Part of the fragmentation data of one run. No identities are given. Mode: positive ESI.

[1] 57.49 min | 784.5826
         m/z           RA
-------------------------
    184.0475        0.301
    600.6740        0.197
    601.6669        0.079
    723.8417        0.137
    724.6888        1.000
    725.6375        0.380

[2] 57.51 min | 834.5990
         m/z           RA
-------------------------
    183.9754        1.000
    650.7092        0.068
    651.5987        0.144
    774.6168        0.154
    775.6072        0.920

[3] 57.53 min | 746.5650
         m/z           RA
-------------------------
    184.0396        0.749
    603.6863        0.086
    604.6753        0.117
    605.6975        1.000

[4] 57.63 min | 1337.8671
         m/z           RA
-------------------------
    786.6848        0.382
    969.8694        0.491
    970.8369        0.947
    971.8520        1.000
    972.8710        0.434
   1117.0797        0.570
   1132.9642        0.772
   1133.9110        0.687
   1134.9901        0.516
   1319.9884        0.393

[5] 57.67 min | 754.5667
         m/z           RA
-------------------------
    364.2879        0.810
    365.2942        1.000
    366.2881        0.514
    389.3369        0.237
    390.3470        0.550
    391.3335        0.409
    613.6385        0.279
    695.5715        0.143
    711.5868        0.282
    736.6617        0.266

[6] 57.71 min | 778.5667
         m/z           RA
-------------------------
    385.3028        0.235
    386.3227        0.393
    387.3066        0.182
    389.3439        0.252
    390.3035        0.637
    392.3239        0.844
    393.3161        1.000
    394.3044        0.389
    759.6531        0.178
    760.6559        0.341

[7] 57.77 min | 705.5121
         m/z           RA
-------------------------
    183.9544        1.000
    185.0277        0.123
    340.3692        0.083
    364.3598        0.178
    365.2981        0.292
    366.2852        0.204
    391.3730        0.101
    392.4246        0.097
    564.6355        0.086
    687.7638        0.300

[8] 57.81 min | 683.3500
         m/z           RA
-------------------------
    429.2541        0.253
    536.6481        0.245
    552.8463        0.280
    562.7832        0.237
    625.6525        0.177
    627.5692        0.177
    646.8379        0.246
    664.7838        0.708
    665.7339        1.000
    666.4664        0.363

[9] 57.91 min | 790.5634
         m/z           RA
-------------------------
    164.0086        0.059
    184.0734        1.000
    185.0770        0.324
    186.0778        0.265
    187.0811        0.053
    649.5160        0.180

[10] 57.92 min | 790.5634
         m/z           RA
-------------------------
    184.0056        0.418
    184.9932        0.136
    185.9883        0.106
    605.6707        1.000
    649.6452        0.100
    731.5896        0.118
    747.6202        0.100

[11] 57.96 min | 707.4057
         m/z           RA
-------------------------
    183.9819        0.519
    185.0108        0.043
    321.9534        0.360
    333.3337        0.283
    351.3366        1.000
    689.7812        0.117
    690.4272        0.365

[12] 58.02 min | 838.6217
         m/z           RA
-------------------------
    184.0154        1.000
    184.9900        0.232
    186.0185        0.054
    262.0750        0.065
    391.2737        0.066
    653.6616        0.225
    715.6505        0.213
    761.7209        0.072
    779.7269        0.163
    791.7413        0.126

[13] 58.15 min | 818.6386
         m/z           RA
-------------------------
    184.0704        0.354
    504.5434        0.063
    633.7335        1.000
    677.2951        0.103
    677.9095        0.189
    695.7112        0.153
    759.7133        0.220
    760.8488        0.146
    775.6848        0.280
    800.8288        0.050

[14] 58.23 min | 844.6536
         m/z           RA
-------------------------
    184.0226        0.098
    659.7629        1.000
    703.7502        0.042
    721.6649        0.047
    784.6860        0.057
    785.7422        0.226
    786.8068        0.254
    826.9299        0.125

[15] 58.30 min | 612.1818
         m/z           RA
-------------------------
    149.0448        0.257
    221.0844        0.357
    281.0511        0.169
    285.0096        0.275
    287.0065        0.178
    299.0617        0.170
    355.0699        0.731
    356.0704        0.516
    357.0675        1.000
    402.9822        0.191

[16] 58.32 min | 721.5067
         m/z           RA
-------------------------
    146.9818        0.070
    184.0732        1.000
    185.0766        0.180
    495.2621        0.082
    551.3291        0.142
    607.3916        0.135

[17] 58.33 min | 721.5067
         m/z           RA
-------------------------
    184.0340        1.000
    185.0570        0.279
    579.8373        0.141
    580.6357        0.700
    597.6691        0.140
    606.7512        0.229
    607.5583        0.103
    663.4790        0.721
    703.8217        0.103
    704.7448        0.171

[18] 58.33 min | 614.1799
         m/z           RA
-------------------------
    149.0449        0.217
    221.0846        0.236
    223.0809        0.250
    283.0485        0.169
    287.0070        0.248
    355.0704        0.203
    356.0708        0.302
    357.0679        1.000
    358.0682        0.550
    359.0662        0.574

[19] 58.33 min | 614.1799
         m/z           RA
-------------------------
    355.1616        0.203
    356.1806        0.320
    357.1663        1.000
    358.1419        0.553
    359.1575        0.626
    373.1889        0.047
    581.2911        0.076
    597.3293        0.042

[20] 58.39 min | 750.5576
         m/z           RA
-------------------------
    184.0241        1.000
    185.0777        0.226
    364.3186        0.369
    387.4777        0.196
    390.3928        0.484
    412.3901        0.145
    625.7559        0.435
    626.7592        0.293
    663.6281        0.619
    707.6618        0.879

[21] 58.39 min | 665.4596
         m/z           RA
-------------------------
    439.2024        0.048
    440.2061        0.135
    441.2096        0.125
    495.2651        0.156
    496.2693        0.798
    497.2719        1.000
    552.3323        0.388
    553.3353        0.771
    608.3958        0.049
    609.3976        0.235

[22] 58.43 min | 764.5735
         m/z           RA
-------------------------
    184.0360        1.000
    185.0311        0.454
    186.0088        0.275
    264.2863        0.155
    378.3611        0.672
    387.3642        0.294
    579.7325        0.216
    584.6930        0.406
    602.7205        0.166
    664.7104        0.195

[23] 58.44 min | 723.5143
         m/z           RA
-------------------------
    577.7775        0.087
    599.6709        1.000
    607.4218        0.049
    608.6128        0.046
    663.7352        0.532
    664.6851        0.871
    665.5279        0.052
    705.8755        0.112
    714.7167        0.041

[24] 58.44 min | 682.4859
         m/z           RA
-------------------------
    264.7277        0.051
    311.2762        0.065
    339.3577        0.046
    510.3690        0.064
    535.6740        0.082
    563.5679        0.044
    584.3878        0.059
    585.2694        0.053
    664.6325        0.280
    665.6586        1.000

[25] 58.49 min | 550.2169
         m/z           RA
-------------------------
    149.0448        0.400
    207.0324        0.093
    221.0844        1.000
    225.0430        0.478
    239.0950        0.389
    281.0512        0.262
    295.1030        0.235
    299.0617        0.232
    355.0701        0.091
    369.1218        0.130

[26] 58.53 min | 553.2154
         m/z           RA
-------------------------
    149.0448        0.075
    221.0850        0.139
    222.0846        0.111
    223.0811        0.087
    225.0423        0.068
    385.1467        0.071
    440.2058        0.309
    441.2088        0.381
    496.2697        0.501
    497.2724        1.000

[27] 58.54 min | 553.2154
         m/z           RA
-------------------------
    221.0390        0.103
    222.0592        0.106
    223.0642        0.102
    371.1661        0.094
    372.1494        0.147
    446.1768        0.121
    495.3865        0.145
    496.3435        1.000
    497.3401        0.345
    536.1138        0.605

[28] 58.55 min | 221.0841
         m/z           RA
-------------------------
     73.0625        1.000
    176.0360        0.346
    203.2444        0.232
    207.0741        0.099
    211.1956        0.173

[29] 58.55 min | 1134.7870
         m/z           RA
-------------------------
    612.7983        0.079
    630.7429        0.745
    648.7924        0.084
    792.8117        0.152
    954.8516        0.281
    972.0074        0.047
    972.9004        0.076
   1116.9441        1.000

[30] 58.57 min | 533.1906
         m/z           RA
-------------------------
    221.0719        1.000
    239.1200        0.163
    295.2107        0.454
    369.1573        0.878
    443.4272        0.182
    467.7243        0.178
    497.5261        0.165
    514.6190        0.246
    515.5817        0.886
    516.5723        0.425

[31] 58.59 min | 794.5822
         m/z           RA
-------------------------
    184.0027        1.000
    652.6724        0.076
    653.6318        0.839
    663.5013        0.134
    735.6808        0.052
    750.5455        0.051

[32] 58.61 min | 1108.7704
         m/z           RA
-------------------------
    264.3101        0.057
    586.6393        0.052
    604.6674        0.695
    622.5783        0.088
    766.7689        0.119
    928.7953        0.241
    946.7118        0.119
   1090.8062        1.000

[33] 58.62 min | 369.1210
         m/z           RA
-------------------------
    147.0657        0.182
    149.0449        1.000
    167.0555        0.169
    225.0432        0.047
    281.0512        0.446
    299.0619        0.419

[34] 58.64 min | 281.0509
         m/z           RA
-------------------------
     83.0903        0.106
    122.0482        0.181
    125.0878        0.096
    137.0808        0.100
    189.1965        0.079
    193.1057        0.084
    235.2218        0.255
    239.2076        0.076
    263.2737        1.000
    264.2067        0.074

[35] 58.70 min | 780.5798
         m/z           RA
-------------------------
    184.0734        0.325
    295.3186        0.050
    387.2893        0.510
    388.2926        1.000
    389.2960        0.652
    392.2920        0.132
    393.2956        0.184
    394.2983        0.096
    639.5733        0.053

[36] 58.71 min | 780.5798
         m/z           RA
-------------------------
    387.3076        0.250
    388.3110        0.427
    389.3102        0.264
    392.3483        0.722
    393.3118        1.000
    394.3038        0.455
    639.6436        0.281
    721.5975        0.079
    761.7144        0.088
    762.6578        0.257

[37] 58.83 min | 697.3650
         m/z           RA
-------------------------
    305.3448        0.165
    323.3583        1.000
    340.0752        0.301
    680.3785        0.554

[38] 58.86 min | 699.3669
         m/z           RA
-------------------------
    305.3310        0.188
    323.3263        1.000
    324.3098        0.683
    325.3360        0.543
    340.0088        0.277
    341.0374        0.141
    342.0279        0.310
    680.7322        0.154
    681.5705        0.400
    682.3974        0.958

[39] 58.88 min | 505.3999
         m/z           RA
-------------------------
    281.2828        0.135
    309.3550        0.104
    365.3954        0.148
    379.3318        0.091
    445.5197        0.115
    447.5019        0.096
    449.8256        0.080
    486.6537        0.117
    487.6805        1.000
    488.7731        0.086

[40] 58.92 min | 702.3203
         m/z           RA
-------------------------
    266.2831        0.057
    311.2577        0.096
    313.2739        0.129
    339.2892        1.000
    364.2620        0.138
    702.3205        0.449

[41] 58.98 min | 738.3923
         m/z           RA
-------------------------
    186.0322        0.199
    361.4416        0.290
    378.2998        0.802
    482.4891        0.231
    551.6674        0.130
    613.6332        0.182
    614.6255        0.803
    679.6712        0.253
    695.5898        1.000
    720.8557        0.337

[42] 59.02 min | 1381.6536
         m/z           RA
-------------------------
    730.5771        0.314
   1015.0314        0.359
   1015.9771        0.974
   1016.9370        0.358
   1060.4843        0.140
   1073.5367        0.264
   1178.0394        1.000
   1178.9314        0.424
   1218.9720        0.202
   1346.3052        0.174

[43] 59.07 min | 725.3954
         m/z           RA
-------------------------
     95.0852        0.076
    120.9661        0.335
    146.9818        0.254
    164.0086        0.114
    265.2536        0.071
    441.2379        0.080
    542.4921        0.179
    578.5241        0.083
    605.5505        1.000
    627.5320        0.673

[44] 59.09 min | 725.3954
         m/z           RA
-------------------------
    364.2609        0.065
    600.5692        0.161
    601.6660        0.056
    605.6555        0.150
    627.6187        1.000
    666.5900        0.085
    681.5540        0.096

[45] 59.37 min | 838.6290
         m/z           RA
-------------------------
    183.9740        1.000
    184.9575        0.067
    653.5999        0.138
    761.6859        0.062
    778.7032        0.061
    779.6915        0.160
    791.6274        0.101

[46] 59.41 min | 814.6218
         m/z           RA
-------------------------
    184.0119        1.000
    185.0058        0.224
    186.0163        0.048
    629.6578        0.112
    755.7938        0.051

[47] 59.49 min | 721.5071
         m/z           RA
-------------------------
    183.9911        0.810
    184.9974        0.131
    371.0916        1.000
    579.7061        0.062
    580.6318        0.539
    606.6873        0.058
    703.7836        0.048

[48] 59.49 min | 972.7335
         m/z           RA
-------------------------
    184.0739        1.000
    187.1757        0.448
    207.0916        0.410
    306.7078        0.375
    549.4204        0.434
    647.5756        0.445
    778.5071        0.398
    918.0081        0.481
    949.1843        0.541
    961.4996        0.487

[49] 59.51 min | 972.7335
         m/z           RA
-------------------------
    612.7726        0.044
    630.7117        0.611
    648.8240        0.079
    790.7035        0.047
    792.8070        0.044
    810.7335        0.041
    954.8994        1.000

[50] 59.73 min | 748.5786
         m/z           RA
-------------------------
    184.0094        0.303
    605.6650        0.096
    606.7227        0.162
    607.6578        1.000

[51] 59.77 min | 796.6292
         m/z           RA
-------------------------
    184.0065        0.475
    613.6722        0.123
    655.6879        1.000
    737.6171        0.504

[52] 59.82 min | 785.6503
         m/z           RA
-------------------------
    184.0178        1.000
    644.7465        0.132
    725.7167        0.070
    726.7231        0.049
    767.7642        0.144

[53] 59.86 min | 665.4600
         m/z           RA
-------------------------
    552.3316        0.297
    553.3348        0.641
    608.3942        0.241
    609.3972        1.000
    665.4531        0.498

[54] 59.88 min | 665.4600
         m/z           RA
-------------------------
    552.4700        0.078
    553.4459        0.110
    607.5153        0.049
    608.5455        0.542
    609.5001        1.000

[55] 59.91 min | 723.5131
         m/z           RA
-------------------------
    146.9818        0.218
    184.0733        1.000
    185.0770        0.284
    186.0776        0.172
    577.5182        0.070
    598.5541        0.077
    599.4987        0.053
    599.5588        0.053

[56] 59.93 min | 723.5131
         m/z           RA
-------------------------
    183.9815        0.236
    185.0604        0.117
    185.9566        0.048
    577.6111        0.085
    598.6454        0.284
    599.5646        1.000
    600.6374        0.065
    664.5854        0.117
    705.6617        0.046
    706.6344        0.059

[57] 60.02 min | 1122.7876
         m/z           RA
-------------------------
    600.8134        0.071
    618.8009        0.676
    636.7062        0.143
    780.9258        0.116
    942.8716        0.154
    960.8813        0.164
   1104.9952        1.000

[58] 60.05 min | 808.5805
         m/z           RA
-------------------------
    184.0514        0.101
    625.7036        0.233
    628.7389        0.118
    646.7450        0.046
    748.7628        0.330
    749.6986        1.000

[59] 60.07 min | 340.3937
         m/z           RA
-------------------------
     70.9990        0.347
     97.8583        0.401
    112.0674        0.445
    252.2756        0.474
    266.2928        0.744
    284.2831        0.396
    295.1666        0.789
    298.3448        0.441
    305.3082        1.000
    323.1862        0.406

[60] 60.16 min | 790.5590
         m/z           RA
-------------------------
    184.0733        1.000
    185.0768        0.217
    186.0776        0.113
    649.5157        0.043

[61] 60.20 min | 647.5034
         m/z           RA
-------------------------
    259.2251        0.174
    269.2133        0.101
    361.3361        0.501
    389.3252        1.000
    403.3769        0.042
    629.7775        0.083

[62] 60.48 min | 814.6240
         m/z           RA
-------------------------
    184.0060        1.000
    185.0133        0.230
    186.0603        0.069
    629.7134        0.138
    796.0378        0.045
    796.8653        0.051

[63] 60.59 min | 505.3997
         m/z           RA
-------------------------
    153.1560        0.732
    207.2655        0.746
    235.2420        0.945
    253.2512        0.616
    341.3939        0.634
    361.6605        0.784
    387.4699        0.651
    389.7863        0.603
    416.1398        0.816
    488.5560        1.000

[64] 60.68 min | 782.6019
         m/z           RA
-------------------------
    146.9819        0.289
    184.0735        0.710
    389.3055        0.532
    390.3087        1.000
    391.3117        0.669
    392.2923        0.123
    393.2959        0.176
    577.5186        0.170
    599.5001        0.375
    723.4894        0.220

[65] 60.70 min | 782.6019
         m/z           RA
-------------------------
    389.3377        0.263
    390.3547        0.466
    391.3846        0.297
    392.3571        0.791
    393.3409        1.000
    394.3386        0.489
    599.5978        0.151
    641.6921        0.145
    723.6148        0.758
    764.6981        0.234

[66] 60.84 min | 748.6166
         m/z           RA
-------------------------
    183.9925        1.000
    184.9926        0.212
    186.0041        0.061
    607.6260        0.104
    624.7396        0.059

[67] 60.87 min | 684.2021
         m/z           RA
-------------------------
    149.0449        0.354
    221.0845        0.483
    225.0431        0.349
    239.0951        0.192
    281.0512        0.193
    285.0098        0.232
    341.0179        0.985
    355.0703        0.759
    359.0286        1.000
    429.0886        0.439

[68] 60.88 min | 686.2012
         m/z           RA
-------------------------
    221.0845        0.678
    341.0177        0.768
    342.0183        0.484
    343.0156        0.820
    355.0702        0.808
    357.0677        0.862
    359.0287        0.825
    361.0262        0.850
    429.0884        0.498
    431.0874        1.000

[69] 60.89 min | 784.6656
         m/z           RA
-------------------------
    146.9817        0.306
    184.0733        1.000
    264.2684        0.083
    579.5342        0.136
    601.5165        0.107

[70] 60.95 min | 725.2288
         m/z           RA
-------------------------
    364.4157        0.211
    365.2725        0.161
    579.7187        0.138
    600.7114        0.354
    601.7316        1.000
    605.7007        0.134
    627.7178        0.401
    666.6412        0.421
    707.7801        0.139
    708.5909        0.108

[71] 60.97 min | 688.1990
         m/z           RA
-------------------------
    149.0447        0.526
    221.0842        0.482
    343.0150        0.924
    344.0153        0.455
    357.0673        0.776
    360.0287        0.402
    361.0259        1.000
    362.0261        0.455
    363.0243        0.394
    431.0869        0.405

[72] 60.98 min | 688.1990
         m/z           RA
-------------------------
    343.0963        0.147
    345.0988        0.086
    357.1667        0.218
    359.1792        0.102
    429.1760        0.149
    430.2039        0.254
    431.1899        1.000
    432.1946        0.572
    433.1700        0.770
    671.7711        0.163

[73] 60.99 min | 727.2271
         m/z           RA
-------------------------
    453.4073        0.098
    602.6705        0.473
    603.6591        0.138
    628.6499        0.358
    629.5770        0.136
    667.5183        0.389
    668.6674        0.207
    683.5972        1.000
    684.6962        0.381
    709.7308        0.170

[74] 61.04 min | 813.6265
         m/z           RA
-------------------------
    184.0016        1.000
    185.0697        0.108
    629.6621        0.073
    752.6720        0.047
    753.6340        0.341
    754.6511        0.109
    794.7737        0.053
    795.8562        0.057

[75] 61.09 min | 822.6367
         m/z           RA
-------------------------
    184.0135        1.000
    639.7242        0.070
    681.7344        0.234
    763.7065        0.259

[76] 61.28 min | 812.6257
         m/z           RA
-------------------------
    184.0152        0.813
    185.0265        0.040
    627.6351        0.049
    628.6755        0.199
    629.6699        0.068
    751.6993        0.079
    752.6704        1.000
    753.6619        0.327
    793.7831        0.063
    794.8013        0.069

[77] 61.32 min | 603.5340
         m/z           RA
-------------------------
    236.2683        0.107
    247.2574        0.116
    264.3166        1.000
    265.2698        0.701
    339.3768        0.155
    529.6139        0.110
    572.6973        0.158
    573.7976        0.118
    584.7161        0.964
    585.7032        0.700

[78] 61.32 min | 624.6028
         m/z           RA
-------------------------
    149.0449        0.436
    221.0845        1.000
    222.0851        0.314
    225.0431        0.661
    226.0433        0.191
    239.0950        0.381
    281.0512        0.238
    295.1031        0.282
    296.1039        0.156
    299.0618        0.226

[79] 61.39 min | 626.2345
         m/z           RA
-------------------------
    149.0449        0.542
    221.0844        1.000
    222.0849        0.304
    223.0811        0.424
    225.0431        0.706
    227.0393        0.276
    239.0950        0.397
    281.0511        0.249
    295.1031        0.274
    297.1008        0.229

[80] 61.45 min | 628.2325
         m/z           RA
-------------------------
    221.0927        0.470
    223.0858        0.636
    296.1489        0.368
    297.1472        0.820
    341.3750        1.000
    371.1973        0.759
    372.2020        0.455
    373.1742        0.384
    610.4607        0.637
    611.3296        0.997

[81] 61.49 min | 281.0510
         m/z           RA
-------------------------
    111.1416        0.198
    165.1225        0.133
    181.1586        0.249
    223.2240        0.087
    239.2126        0.073
    253.2163        0.081
    263.3208        0.816
    267.1261        0.454
    269.2727        0.100
    281.0491        1.000

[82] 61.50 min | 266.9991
         m/z           RA
-------------------------
     95.0222        0.122
    137.0790        0.492
    139.1255        0.169
    165.1956        0.263
    169.1195        0.899
    193.2157        0.225
    211.2038        0.244
    221.2471        0.526
    248.2911        0.611
    249.2238        1.000

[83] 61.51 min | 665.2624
         m/z           RA
-------------------------
    342.3504        0.054
    343.3092        0.045
    552.4045        0.126
    553.3992        0.244
    608.4933        0.320
    609.4855        1.000
    630.6959        0.134
    646.6676        0.183
    647.7261        0.261
    648.5884        0.474

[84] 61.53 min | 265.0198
         m/z           RA
-------------------------
    123.0793        0.167
    132.1600        0.409
    133.1573        0.340
    149.0150        0.145
    177.1544        0.137
    205.0476        0.114
    206.0151        0.203
    223.1861        0.306
    237.2060        0.399
    247.2426        1.000

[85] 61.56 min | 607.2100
         m/z           RA
-------------------------
    221.1341        0.124
    265.3028        0.049
    295.1103        0.165
    369.1882        0.148
    495.3940        0.136
    551.3516        1.000
    576.6773        0.042
    588.7624        0.257
    589.7441        0.161

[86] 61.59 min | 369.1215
         m/z           RA
-------------------------
    147.0658        0.173
    149.0449        1.000
    167.0555        0.176
    225.0431        0.053
    281.0512        0.461
    299.0619        0.395

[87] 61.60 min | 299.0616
         m/z           RA
-------------------------
     90.9546        0.374
    123.8955        0.346
    131.9494        0.339
    132.1296        0.345
    150.0917        0.338
    183.0054        0.420
    227.0397        1.000
    229.0365        0.977
    248.9740        0.347
    270.0641        0.360

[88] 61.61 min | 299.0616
         m/z           RA
-------------------------
    209.0127        0.546
    211.0958        0.983
    227.1034        0.500
    228.2407        0.307
    229.1433        0.396
    239.2041        0.398
    253.2060        1.000
    257.3085        0.411
    269.2249        0.287
    281.2913        0.744

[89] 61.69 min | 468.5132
         m/z           RA
-------------------------
    212.2130        0.575
    240.2474        0.194
    268.2981        0.240
    296.3207        1.000
    297.2883        0.103
    300.3409        0.102
    451.5339        0.747

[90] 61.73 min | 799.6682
         m/z           RA
-------------------------
    183.9938        1.000
    658.7073        0.152
    781.7645        0.179

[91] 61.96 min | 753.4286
         m/z           RA
-------------------------
    361.3640        0.268
    362.2955        0.302
    392.3705        0.940
    393.3528        1.000
    628.7286        0.709
    629.6989        0.667
    655.7820        0.208
    709.6531        0.683
    710.6479        0.598
    735.6713        0.413

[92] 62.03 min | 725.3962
         m/z           RA
-------------------------
    333.3647        0.312
    339.9782        0.262
    351.3483        1.000
    708.2965        0.411

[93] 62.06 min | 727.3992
         m/z           RA
-------------------------
    341.2059        0.412
    342.1586        0.414
    352.3589        0.576
    454.5374        0.632
    629.9117        0.206
    667.6202        0.227
    668.7469        0.423
    708.9469        0.227
    709.8743        0.941
    710.6150        1.000

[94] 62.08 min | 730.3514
         m/z           RA
-------------------------
    339.3342        0.245
    392.3543        1.000
    712.8171        0.134

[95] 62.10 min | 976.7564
         m/z           RA
-------------------------
    632.7441        0.108
    633.6591        0.278
    634.7773        0.483
    650.8782        0.065
    913.1281        0.046
    958.8374        1.000

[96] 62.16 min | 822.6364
         m/z           RA
-------------------------
    184.0162        1.000
    639.6405        0.066
    681.6711        0.140
    762.6949        0.132
    763.6753        0.680
    779.8203        0.139

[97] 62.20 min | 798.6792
         m/z           RA
-------------------------
    183.9870        0.485
    185.0518        0.076
    618.7181        0.239
    636.7946        0.053
    657.6744        0.456
    738.7200        0.043
    739.6381        0.174
    755.7138        0.076
    780.7719        1.000

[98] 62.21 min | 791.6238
         m/z           RA
-------------------------
    124.9996        0.063
    184.0734        1.000
    185.0770        0.300
    186.0776        0.195

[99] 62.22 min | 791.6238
         m/z           RA
-------------------------
    183.9811        1.000
    184.9766        0.319
    185.9763        0.185
    606.6721        0.351

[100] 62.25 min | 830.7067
         m/z           RA
-------------------------
    184.0843        0.094
    645.7538        0.051
    647.7406        0.070
    668.7388        1.000
    689.7015        0.104
    771.6748        0.280
    787.8137        0.199
    812.7543        0.077

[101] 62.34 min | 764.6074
         m/z           RA
-------------------------
    183.9776        1.000
    184.9648        0.225
    186.0250        0.113
    579.6425        0.057
    640.6656        0.045

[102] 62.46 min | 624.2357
         m/z           RA
-------------------------
    147.0655        0.081
    149.0448        0.421
    207.0323        0.145
    221.0843        1.000
    225.0430        0.712
    239.0949        0.398
    281.0509        0.280
    295.1028        0.292
    299.0616        0.252
    605.6012        0.124

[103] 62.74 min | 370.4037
         m/z           RA
-------------------------
    106.0927        0.714
    227.2074        0.437
    257.2533        0.362
    282.1674        1.000
    289.1173        0.321
    299.1774        0.315
    309.3007        0.413
    310.3085        0.429
    324.3463        0.858
    339.4222        0.965

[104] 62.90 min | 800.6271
         m/z           RA
-------------------------
    183.9746        0.497
    638.7033        0.104
    659.6810        1.000
    782.7843        0.067

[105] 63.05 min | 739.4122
         m/z           RA
-------------------------
    340.0012        0.256
    347.3218        0.499
    364.4374        0.047
    365.3509        1.000
    370.4257        0.794
    681.8976        0.066
    720.6497        0.138
    721.7461        0.168
    722.4694        0.338

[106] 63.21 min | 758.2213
         m/z           RA
-------------------------
    149.0449        0.713
    221.0845        0.524
    225.0432        0.358
    239.0952        0.214
    281.0513        1.000
    299.0620        0.960
    341.0179        0.712
    355.0703        0.559
    359.0287        0.699
    415.0370        0.667

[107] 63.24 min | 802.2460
         m/z           RA
-------------------------
    184.0450        1.000
    185.0847        0.062
    659.9378        0.045
    660.7725        0.493
    661.8699        0.114
    783.9092        0.103
    784.9485        0.051

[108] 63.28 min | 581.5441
         m/z           RA
-------------------------
    137.0388        0.053
    239.1847        0.329
    240.1681        0.204
    250.2097        0.043
    257.1795        0.078
    267.1790        0.214
    268.2151        0.164
    313.2854        0.684
    562.7754        0.091
    563.6176        1.000

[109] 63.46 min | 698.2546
         m/z           RA
-------------------------
    149.0450        0.554
    207.0326        0.148
    221.0846        1.000
    225.0431        0.739
    239.0951        0.386
    281.0513        0.399
    295.1033        0.301
    299.0620        0.353
    355.0704        0.099
    369.1222        0.113

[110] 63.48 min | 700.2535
         m/z           RA
-------------------------
    149.0448        0.617
    221.0844        1.000
    222.0849        0.290
    223.0811        0.326
    225.0430        0.707
    227.0392        0.228
    239.0950        0.381
    281.0511        0.300
    295.1031        0.270
    299.0617        0.265

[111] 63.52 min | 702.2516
         m/z           RA
-------------------------
    149.0448        0.921
    221.0844        1.000
    222.0849        0.482
    223.0810        0.830
    225.0430        0.715
    227.0391        0.586
    239.0949        0.421
    241.0915        0.353
    283.0487        0.449
    301.0587        0.374

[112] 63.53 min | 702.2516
         m/z           RA
-------------------------
    221.0664        0.494
    222.0681        0.353
    223.0622        0.544
    295.1117        0.448
    296.1215        0.399
    297.1129        0.775
    371.1823        1.000
    372.1527        0.433
    373.1448        0.451
    685.3250        0.630

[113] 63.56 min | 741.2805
         m/z           RA
-------------------------
    294.2789        0.145
    370.4290        1.000
    468.4872        0.109
    600.7052        0.143
    643.6486        0.119
    680.8078        0.126
    681.6087        0.628
    682.7022        0.242
    697.9485        0.111
    723.8967        0.303

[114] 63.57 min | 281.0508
         m/z           RA
-------------------------
    123.1213        0.052
    150.0605        0.055
    203.1009        0.084
    239.2627        0.051
    245.1931        0.175
    263.1947        1.000
    264.2301        0.080
    265.1359        0.101
    267.0561        0.367
    269.1287        0.137

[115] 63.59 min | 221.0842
         m/z           RA
-------------------------
     73.1032        1.000
    105.0829        0.077
    151.0856        0.208
    161.1668        0.048
    175.1853        0.133
    177.0701        0.078
    202.1102        0.077
    203.1075        0.484
    205.0840        0.093
    207.0693        0.206

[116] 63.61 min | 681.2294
         m/z           RA
-------------------------
    383.3373        0.419
    429.3315        0.301
    575.6349        0.320
    576.5942        0.299
    604.9082        0.344
    623.7537        0.246
    662.7137        1.000
    663.6368        0.718
    664.7723        0.275
    672.8365        0.311

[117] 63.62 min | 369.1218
         m/z           RA
-------------------------
    147.0657        0.183
    149.0448        1.000
    167.0555        0.163
    225.0429        0.043
    281.0511        0.461
    299.0617        0.420

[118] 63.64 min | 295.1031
         m/z           RA
-------------------------
    207.0152        0.958
    208.9879        0.312
    225.0184        1.000
    227.0036        0.076

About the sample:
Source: Homo sapiens
Mass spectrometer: LTQ Orbitrap Velos
Preparation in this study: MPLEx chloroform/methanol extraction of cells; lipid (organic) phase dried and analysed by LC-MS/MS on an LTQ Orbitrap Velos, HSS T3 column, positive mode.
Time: 12 h
Method: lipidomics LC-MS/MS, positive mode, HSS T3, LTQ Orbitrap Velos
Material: primary lung fibroblasts
Treatment: icMERS-CoV infection
Study: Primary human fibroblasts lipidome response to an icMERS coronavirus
